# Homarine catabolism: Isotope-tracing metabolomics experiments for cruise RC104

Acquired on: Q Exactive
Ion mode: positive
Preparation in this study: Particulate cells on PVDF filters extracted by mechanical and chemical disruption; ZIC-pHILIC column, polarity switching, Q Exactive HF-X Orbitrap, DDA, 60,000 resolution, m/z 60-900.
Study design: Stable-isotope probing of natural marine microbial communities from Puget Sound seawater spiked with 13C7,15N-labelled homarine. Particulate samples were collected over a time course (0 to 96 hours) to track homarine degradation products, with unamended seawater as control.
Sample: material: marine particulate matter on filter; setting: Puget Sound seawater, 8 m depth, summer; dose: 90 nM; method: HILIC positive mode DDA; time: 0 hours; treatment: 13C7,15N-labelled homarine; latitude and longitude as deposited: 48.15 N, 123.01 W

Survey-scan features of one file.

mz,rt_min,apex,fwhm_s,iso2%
247.983,23.27,3.4e4,102,-
242.019,23.27,1.6e4,48,-
368.957,23.27,1.2e4,81,-
152.128,23.27,1.1e4,31,-
286.985,23.27,1.1e4,35,-
97.065,23.27,8.8e3,17,-
241.022,23.27,8.2e3,13,-
159.030,23.29,3.1e4,40,-
106.038,23.29,1.4e4,81,-
131.082,23.29,1.2e4,54,-
245.020,23.29,1.0e4,72,-
230.084,23.29,8.9e3,50,-
83.038,23.31,3.6e4,31,-
224.037,23.31,2.9e4,62,-
345.941,23.31,2.5e4,82,-
398.967,23.31,1.5e4,85,-
167.043,23.31,1.5e4,47,-
603.893,23.31,1.0e4,23,-
253.952,23.31,1.0e4,10,-
290.998,23.31,8.8e3,14,-
285.989,23.31,8.7e3,31,-
184.032,23.31,8.2e3,18,-
396.970,23.34,4.1e4,138,-
125.047,23.34,1.5e4,59,-
502.914,23.34,1.5e4,74,-
453.974,23.34,1.0e4,7,-
499.951,23.34,9.9e3,20,-
89.080,23.34,8.7e3,11,-
163.525,23.34,8.5e3,15,-
156.077,23.34,8.2e3,6,-
501.913,23.36,2.1e4,83,-
126.035,23.36,1.8e4,96,-
185.026,23.36,1.8e4,98,-
542.940,23.36,1.7e4,83,-
315.003,23.36,1.3e4,81,-
98.989,23.36,1.0e4,26,-
304.937,23.36,9.7e3,34,-
241.999,23.36,8.3e3,24,-
375.116,23.36,7.7e3,33,-
234.133,23.36,7.7e3,28,-
180.998,23.36,7.2e3,12,-
226.021,23.39,4.1e4,93,-
143.055,23.39,4.0e4,104,-
95.061,23.39,1.5e4,15,-
648.884,23.39,1.1e4,30,-
137.056,23.39,9.2e3,73,-
370.990,23.39,7.3e3,27,-
262.049,23.39,7.0e3,17,-
271.008,23.41,2.9e4,90,-
133.967,23.41,7.6e3,8,-
186.017,23.41,7.2e3,17,-
107.086,23.41,6.9e3,11,-
186.036,23.43,2.3e4,67,-
123.394,23.43,1.7e4,15,-
344.955,23.43,1.5e4,80,-
123.015,23.43,1.3e4,59,-
170.096,23.43,9.7e3,10,-
468.905,23.43,8.9e3,21,-
353.981,23.43,7.4e3,23,-
101.038,23.43,7.3e3,24,-
167.013,23.45,1.5e4,90,-
197.017,23.45,9.6e3,27,-
347.939,23.45,7.4e3,18,-
304.248,23.47,3.5e4,15,-
127.017,23.47,9.8e3,63,-
218.003,23.47,8.8e3,8,-
316.995,23.47,8.7e3,11,-
605.892,23.47,7.5e3,12,-
140.067,23.50,3.9e4,99,-
419.315,23.50,2.5e4,9,-
141.005,23.50,1.9e4,78,-
169.047,23.50,8.2e3,10,-
109.101,23.50,7.5e3,9,-
175.990,23.52,1.4e4,47,-
223.058,23.52,1.1e4,15,-
178.014,23.52,1.1e4,56,-
361.919,23.52,1.1e4,35,-
174.993,23.52,9.6e3,22,-
290.998,23.52,8.3e3,18,-
141.006,23.52,8.0e3,12,-
95.048,23.55,2.4e4,66,-
165.051,23.55,1.5e4,54,-
123.015,23.55,1.3e4,77,-
145.019,23.55,1.3e4,66,-
74.531,23.55,1.2e4,11,-
118.123,23.55,9.6e3,47,-
165.012,23.55,9.2e3,21,-
88.113,23.55,8.9e3,32,-
158.154,23.55,8.8e3,30,-
192.954,23.57,1.6e4,35,-
203.006,23.57,1.3e4,79,-
130.159,23.57,9.2e3,8,-
198.009,23.59,3.8e4,22,-
498.950,23.59,1.5e4,80,-
233.122,23.59,1.4e4,40,-
115.557,23.59,1.0e4,14,-
77.039,23.61,2.7e4,42,-
142.002,23.61,2.2e4,57,-
329.964,23.61,1.8e4,68,-
200.034,23.61,1.3e4,102,-
89.060,23.61,1.1e4,99,-
240.014,23.61,1.1e4,58,-
283.954,23.61,1.0e4,40,-
604.895,23.61,8.3e3,10,-
144.033,23.61,8.3e3,11,-
200.005,23.61,7.9e3,24,-
206.934,23.64,1.9e4,42,-
663.861,23.64,1.3e4,61,-
222.024,23.64,8.8e3,16,-
214.902,23.66,1.8e4,32,-
123.394,23.66,1.6e4,14,-
124.097,23.66,1.5e4,35,-
126.020,23.66,1.2e4,56,-
103.026,23.66,1.0e4,21,-
119.995,23.66,8.6e3,25,-
473.901,23.66,8.4e3,31,-
142.048,23.68,3.3e4,73,-
300.965,23.68,1.5e4,79,-
747.830,23.68,1.2e4,11,-
159.030,23.71,3.4e4,13,-
88.023,23.71,1.3e4,18,-
100.042,23.71,1.2e4,31,-
228.105,23.71,1.1e4,18,-
256.975,23.71,9.2e3,24,-
91.028,23.71,8.8e3,10,-
105.045,23.73,2.2e4,10,-
261.972,23.73,8.1e3,11,-
165.064,23.76,3.7e4,11,-
99.988,23.76,1.5e4,107,-
664.862,23.76,1.0e4,12,-
184.032,23.76,9.9e3,35,-
155.107,23.76,8.4e3,21,-
254.999,23.76,7.8e3,18,-
156.982,23.78,3.6e4,26,-
77.039,23.78,2.8e4,5,-
144.052,23.78,2.7e4,103,-
255.962,23.78,8.3e3,14,-
216.998,23.78,8.0e3,17,-
123.024,23.78,7.2e3,13,-
236.074,23.80,3.1e4,45,-
217.107,23.80,1.5e4,73,-
188.923,23.80,1.4e4,51,-
116.989,23.80,1.2e4,18,-
498.914,23.80,8.2e3,19,-
291.981,23.80,7.1e3,17,-
123.032,23.82,3.6e4,16,-
289.000,23.82,2.1e4,82,-
191.957,23.82,1.4e4,38,-
74.033,23.82,1.1e4,17,-
315.998,23.84,1.3e4,59,-
257.962,23.84,1.1e4,72,-
285.974,23.84,9.7e3,33,-
115.059,23.84,7.8e3,9,-
290.985,23.84,6.8e3,8,-
159.030,23.87,3.4e4,8,-
177.026,23.87,2.6e4,42,-
153.009,23.87,7.2e3,19,-
149.117,23.87,7.1e3,11,-
198.009,23.89,3.9e4,30,-
144.031,23.89,2.9e4,74,-
273.126,23.89,2.1e4,98,-
137.050,23.89,1.1e4,53,-
155.067,23.89,6.9e3,8,-
105.045,23.92,2.4e4,14,-
305.961,23.92,1.6e4,28,-
136.996,23.92,1.1e4,31,-
89.079,23.92,8.2e3,21,-
243.016,23.92,7.9e3,12,-
114.956,23.94,3.8e4,66,-
99.971,23.94,3.0e4,101,-
119.995,23.94,1.2e4,28,-
238.035,23.94,1.1e4,19,-
141.091,23.94,9.4e3,16,-
649.881,23.94,8.0e3,13,-
161.041,23.96,2.5e4,59,-
134.012,23.96,2.0e4,72,-
102.013,23.96,1.4e4,42,-
123.066,23.96,1.3e4,61,-
160.062,23.96,9.4e3,29,-
151.112,23.96,9.1e3,13,-
229.950,23.96,9.1e3,8,-
233.122,23.98,1.4e4,26,-
148.943,23.98,1.2e4,41,-
261.972,23.98,1.1e4,8,-
208.967,23.98,1.1e4,53,-
330.975,23.98,1.0e4,33,-
152.036,23.98,1.0e4,26,-
198.055,23.98,9.2e3,28,-
245.994,23.98,8.3e3,15,-
187.126,23.98,7.0e3,12,-
222.057,24.00,2.9e4,92,-
168.050,24.00,1.2e4,5,-
96.056,24.00,1.1e4,15,-
91.055,24.00,1.1e4,45,-
74.531,24.00,8.9e3,28,-
118.123,24.00,8.7e3,15,-
217.006,24.00,8.5e3,24,-
138.969,24.00,8.5e3,19,-
303.928,24.00,7.3e3,9,-
77.039,24.03,3.2e4,15,-
245.010,24.03,1.5e4,23,-
153.033,24.03,1.1e4,21,-
497.918,24.03,1.1e4,19,-
180.997,24.03,9.3e3,23,-
73.040,24.03,9.1e3,23,-
166.073,24.03,8.5e3,31,-
226.024,24.03,8.2e3,26,-
285.988,24.03,7.5e3,11,-
165.064,24.05,3.7e4,17,-
183.078,24.05,3.1e4,109,-
232.113,24.05,2.5e4,43,-
331.010,24.05,1.7e4,92,-
320.109,24.05,1.7e4,74,-
107.086,24.05,1.2e4,7,-
111.117,24.05,1.1e4,61,-
88.113,24.05,8.9e3,11,-
148.112,24.05,7.8e3,20,-
142.061,24.05,7.8e3,15,-
142.004,24.07,2.9e4,22,-
334.089,24.07,2.7e4,50,-
88.023,24.07,2.0e4,15,-
102.029,24.07,1.9e4,24,-
228.105,24.07,1.7e4,20,-
319.115,24.07,1.6e4,19,-
133.967,24.07,1.2e4,44,-
214.147,24.07,1.2e4,44,-
214.902,24.10,2.2e4,20,-
123.394,24.10,1.9e4,23,-
111.541,24.10,1.6e4,13,-
178.023,24.10,1.5e4,74,-
134.963,24.10,1.5e4,48,-
74.976,24.10,1.4e4,51,-
186.185,24.10,1.2e4,55,-
279.159,24.10,1.2e4,43,-
185.057,24.10,1.1e4,41,-
361.919,24.10,1.0e4,23,-
291.981,24.10,9.6e3,9,-
347.939,24.10,7.3e3,15,-
159.975,24.10,7.0e3,10,-
284.196,24.12,1.7e4,17,-
301.952,24.12,1.6e4,74,-
248.050,24.12,1.2e4,46,-
397.971,24.12,1.1e4,12,-
158.154,24.12,1.0e4,18,-
129.066,24.12,8.7e3,23,-
132.102,24.12,8.5e3,17,-
230.064,24.12,7.9e3,13,-
145.934,24.14,2.3e4,111,-
117.981,24.14,1.9e4,59,-
234.115,24.14,1.6e4,59,-
97.040,24.14,1.3e4,78,-
126.066,24.14,9.2e3,24,-
91.042,24.16,3.4e4,86,-
216.005,24.16,2.5e4,41,-
128.019,24.16,1.6e4,31,-
62.024,24.16,1.4e4,17,-
136.000,24.16,1.4e4,28,-
174.993,24.16,1.1e4,8,-
116.989,24.16,1.1e4,12,-
200.005,24.16,9.9e3,22,-
219.971,24.16,9.2e3,12,-
115.060,24.16,7.5e3,12,-
134.999,24.18,3.7e4,35,-
123.049,24.18,3.6e4,22,-
104.908,24.18,3.4e4,88,-
145.028,24.18,3.2e4,87,-
232.116,24.18,2.1e4,32,-
123.394,24.18,1.4e4,11,-
101.022,24.18,1.3e4,30,-
202.005,24.18,1.3e4,31,-
245.994,24.18,8.4e3,8,-
289.984,24.21,2.4e4,59,-
150.976,24.21,1.9e4,20,-
214.971,24.21,1.6e4,49,-
117.051,24.21,1.5e4,47,-
89.060,24.21,1.2e4,22,-
103.552,24.21,1.2e4,74,-
242.996,24.21,1.1e4,11,-
214.936,24.21,1.1e4,8,-
240.985,24.21,7.2e3,23,-
201.021,24.23,1.8e4,79,-
172.152,24.23,1.2e4,19,-
123.066,24.23,9.5e3,15,-
156.945,24.23,8.9e3,17,-
159.026,24.23,8.4e3,12,-
123.032,24.25,2.9e4,16,-
311.966,24.25,1.7e4,25,-
199.996,24.25,1.3e4,15,-
345.916,24.25,1.3e4,12,-
197.972,24.25,1.2e4,15,-
117.005,24.25,1.1e4,20,-
155.093,24.25,1.0e4,12,-
100.018,24.25,9.0e3,12,-
236.953,24.27,3.7e4,15,-
184.075,24.27,3.1e4,99,-
237.954,24.27,2.0e4,8,-
217.107,24.27,1.6e4,27,-
183.081,24.27,1.5e4,100,-
224.987,24.27,1.2e4,49,-
303.959,24.27,9.4e3,13,-
136.045,24.27,8.9e3,17,-
179.997,24.30,3.8e4,29,-
165.064,24.30,3.1e4,8,-
198.007,24.30,2.9e4,19,-
83.018,24.30,2.0e4,83,-
233.123,24.30,1.6e4,8,-
283.954,24.30,1.4e4,24,-
327.943,24.30,1.3e4,17,-
328.904,24.30,1.2e4,11,-
198.962,24.30,1.2e4,12,-
304.922,24.30,1.2e4,12,-
96.056,24.30,9.4e3,7,-
184.037,24.30,9.1e3,8,-
149.060,24.30,8.0e3,11,-
116.107,24.32,1.4e4,116,-
180.997,24.32,1.3e4,15,-
161.059,24.32,1.2e4,48,-
223.021,24.32,1.2e4,7,-
60.064,24.32,1.1e4,31,-
267.976,24.34,4.2e4,30,31
223.987,24.34,4.2e4,28,-
302.925,24.34,3.5e4,11,-
221.987,24.34,1.9e4,19,-
225.984,24.34,1.8e4,20,-
179.963,24.34,1.5e4,12,-
368.896,24.34,1.5e4,11,-
168.050,24.34,1.2e4,16,-
111.117,24.34,1.2e4,7,-
222.024,24.34,9.8e3,14,-
167.107,24.34,9.3e3,28,-
71.030,24.36,1.9e4,34,-
96.024,24.36,1.2e4,50,-
77.009,24.39,1.6e4,24,-
170.925,24.39,1.4e4,13,-
224.950,24.39,1.4e4,17,-
181.994,24.39,1.3e4,37,-
115.050,24.39,1.1e4,32,-
239.964,24.41,2.8e4,37,-
351.899,24.41,1.7e4,13,-
264.909,24.41,1.4e4,21,-
261.946,24.43,3.0e4,30,-
196.973,24.43,2.3e4,23,-
107.071,24.43,2.2e4,68,-
172.958,24.43,2.2e4,35,-
199.169,24.43,1.7e4,99,-
125.082,24.43,1.5e4,28,-
266.942,24.43,1.4e4,16,-
421.842,24.43,1.3e4,7,-
152.128,24.43,1.1e4,49,-
204.942,24.43,9.7e3,15,-
170.027,24.45,2.4e4,18,-
548.814,24.45,1.5e4,7,-
110.060,24.45,1.3e4,11,-
222.917,24.45,1.3e4,13,-
474.825,24.45,1.1e4,7,-
137.082,24.47,2.8e4,37,-
142.014,24.47,2.2e4,21,-
294.912,24.47,2.1e4,6,-
317.078,24.47,1.8e4,16,-
654.778,24.47,1.7e4,12,-
223.096,24.47,1.6e4,9,-
245.968,24.47,1.5e4,22,-
122.071,24.49,3.7e4,44,-
218.955,24.49,3.6e4,28,-
179.010,24.49,3.4e4,23,-
165.030,24.49,3.4e4,22,-
167.010,24.49,2.3e4,11,-
135.102,24.49,2.1e4,68,-
304.902,24.49,1.3e4,13,-
226.053,24.49,1.3e4,38,-
178.963,24.52,4.0e4,24,-
477.834,24.52,2.1e4,7,-
166.922,24.52,2.0e4,12,-
61.042,24.52,2.0e4,14,-
236.897,24.52,1.4e4,20,-
141.996,24.53,3.8e4,17,-
286.924,24.53,3.5e4,28,-
93.022,24.53,2.5e4,57,-
130.097,24.53,2.3e4,30,-
88.024,24.53,1.9e4,31,-
155.994,24.53,1.3e4,10,-
78.956,24.55,3.8e4,23,-
289.958,24.55,2.2e4,19,-
115.095,24.55,2.1e4,27,-
123.986,24.55,2.0e4,11,-
102.067,24.57,2.8e4,10,-
163.996,24.57,2.8e4,15,-
100.087,24.57,2.5e4,16,-
141.018,24.57,2.5e4,12,-
184.920,24.57,2.4e4,17,-
212.033,24.57,1.4e4,6,-
285.928,24.59,3.5e4,20,-
79.018,24.59,3.5e4,7,-
246.932,24.59,2.9e4,27,-
81.521,24.59,2.4e4,13,-
104.049,24.59,2.3e4,15,-
206.943,24.59,2.1e4,15,-
188.979,24.59,2.1e4,7,-
524.811,24.59,2.0e4,9,-
191.955,24.59,1.9e4,6,-
